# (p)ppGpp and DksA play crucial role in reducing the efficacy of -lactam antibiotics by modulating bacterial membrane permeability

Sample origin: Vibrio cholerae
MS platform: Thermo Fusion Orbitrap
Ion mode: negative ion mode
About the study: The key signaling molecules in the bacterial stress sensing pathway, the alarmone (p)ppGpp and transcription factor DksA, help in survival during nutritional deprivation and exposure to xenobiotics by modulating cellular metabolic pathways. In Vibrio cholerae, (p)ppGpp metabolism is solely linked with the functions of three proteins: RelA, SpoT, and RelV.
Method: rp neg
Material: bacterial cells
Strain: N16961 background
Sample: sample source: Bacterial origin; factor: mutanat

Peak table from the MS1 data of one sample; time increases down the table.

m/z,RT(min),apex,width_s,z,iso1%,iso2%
192.9934,6.34,7.3e3,202,-,-,-
230.9001,6.34,3.9e3,25,-,-,-
498.9161,6.34,3.8e3,25,-,-,-
250.9648,6.34,3.3e3,30,-,-,-
357.8729,6.34,3.2e3,21,-,-,-
152.9784,6.37,1.9e4,214,-,-,-
453.0818,6.37,7.4e3,7,-,-,-
365.8493,6.37,4.5e3,21,-,-,-
476.8746,6.37,4.0e3,12,-,-,-
130.9789,6.37,3.1e3,23,-,-,-
254.9393,6.37,2.9e3,23,-,-,-
134.0471,6.40,2.8e4,12,-,-,-
525.1284,6.40,4.1e3,28,-,-,-
435.9061,6.40,3.4e3,9,-,-,-
616.8615,6.40,3.4e3,11,-,-,-
185.1183,6.40,3.3e3,41,-,-,-
292.9870,6.40,2.9e3,14,-,-,-
227.0133,6.43,2.8e4,7,-,-,-
276.9240,6.43,4.4e3,75,-,-,-
220.1469,6.43,4.4e3,19,-,-,-
299.9311,6.43,4.2e3,19,-,-,-
320.8645,6.43,3.1e3,12,-,-,-
262.9119,6.43,3.0e3,30,-,-,-
275.9062,6.46,9.5e3,229,-,-,-
191.9314,6.46,4.6e3,12,-,-,-
111.0086,6.46,3.9e3,39,-,-,-
147.9700,6.49,3.1e3,21,-,-,-
88.0120,6.49,2.8e3,16,-,-,-
553.8743,6.49,2.7e3,12,-,-,-
90.9934,6.52,1.4e4,19,-,-,-
267.0100,6.52,3.3e3,32,-,-,-
263.9556,6.52,3.1e3,18,-,-,-
117.0192,6.55,3.1e4,167,-,-,-
897.4115,6.55,1.8e4,7,1,52,-
91.0137,6.55,1.6e4,7,-,-,-
114.9896,6.55,7.9e3,28,-,-,-
90.7729,6.55,7.5e3,30,-,-,-
91.2348,6.55,7.1e3,23,-,-,-
199.0976,6.55,6.4e3,103,-,-,-
289.9344,6.55,4.9e3,16,-,-,-
424.9118,6.55,3.8e3,11,-,-,-
127.0011,6.55,3.2e3,12,-,-,-
112.9990,6.57,1.6e4,25,-,-,-
358.1986,6.57,1.1e4,7,-,-,-
656.8855,6.57,3.8e3,35,-,-,-
177.0404,6.57,3.2e3,48,-,-,-
110.9851,6.57,2.8e3,16,-,-,-
112.0038,6.57,2.8e3,48,-,-,-
475.8374,6.57,2.8e3,16,-,-,-
687.7247,6.60,1.7e4,7,-,-,-
153.0191,6.60,5.5e3,7,-,-,-
169.0505,6.60,4.0e3,23,-,-,-
145.9416,6.60,3.1e3,18,-,-,-
163.0400,6.63,1.1e4,21,-,-,-
343.8938,6.63,8.2e3,163,-,-,-
136.8629,6.63,7.2e3,14,-,-,-
224.9088,6.63,4.3e3,7,-,-,-
185.8656,6.63,3.9e3,28,-,-,-
315.8777,6.63,3.2e3,27,-,-,-
453.0820,6.66,9.7e3,5,-,-,-
438.8738,6.66,4.3e3,19,-,-,-
284.9248,6.66,4.1e3,41,-,-,-
143.1076,6.66,4.1e3,55,-,-,-
191.9296,6.66,3.0e3,23,-,-,-
172.9413,6.66,2.7e3,9,-,-,-
141.0192,6.66,2.5e3,12,-,-,-
146.0457,6.69,4.2e3,55,-,-,-
452.8502,6.69,4.2e3,34,-,-,-
216.8771,6.69,4.0e3,16,-,-,-
444.8913,6.69,3.3e3,21,-,-,-
128.9594,6.72,2.9e4,309,-,-,-
90.9931,6.72,2.0e4,9,-,-,-
114.9896,6.72,6.6e3,11,-,-,-
159.0662,6.75,2.7e4,12,-,-,-
141.0556,6.75,2.2e4,28,-,-,-
326.2088,6.75,1.0e4,16,-,-,-
372.9018,6.75,4.9e3,96,-,-,-
100.0038,6.75,4.0e3,69,-,-,-
544.8619,6.75,3.9e3,18,-,-,-
269.8452,6.75,3.9e3,57,-,-,-
90.7735,6.75,3.5e3,11,-,-,-
214.9534,6.78,5.3e3,101,-,-,-
485.8872,6.78,4.6e3,99,-,-,-
174.8286,6.78,4.6e3,23,-,-,-
203.9368,6.78,4.6e3,28,-,-,-
235.9088,6.78,3.8e3,23,-,-,-
136.8629,6.81,6.4e3,16,-,-,-
234.9119,6.81,5.2e3,32,-,-,-
464.8790,6.81,4.3e3,21,-,-,-
324.8810,6.81,3.9e3,18,-,-,-
367.9185,6.81,3.9e3,23,-,-,-
185.1183,6.81,3.6e3,12,-,-,-
88.9879,6.81,3.4e3,37,-,-,-
306.9244,6.84,4.2e3,48,-,-,-
476.8746,6.84,3.7e3,18,-,-,-
185.9112,6.84,3.5e3,11,-,-,-
617.2248,6.84,3.3e3,62,-,-,-
230.9559,6.87,2.2e4,230,-,-,-
148.9701,6.87,2.1e4,291,-,-,-
344.1829,6.90,1.7e4,11,-,-,-
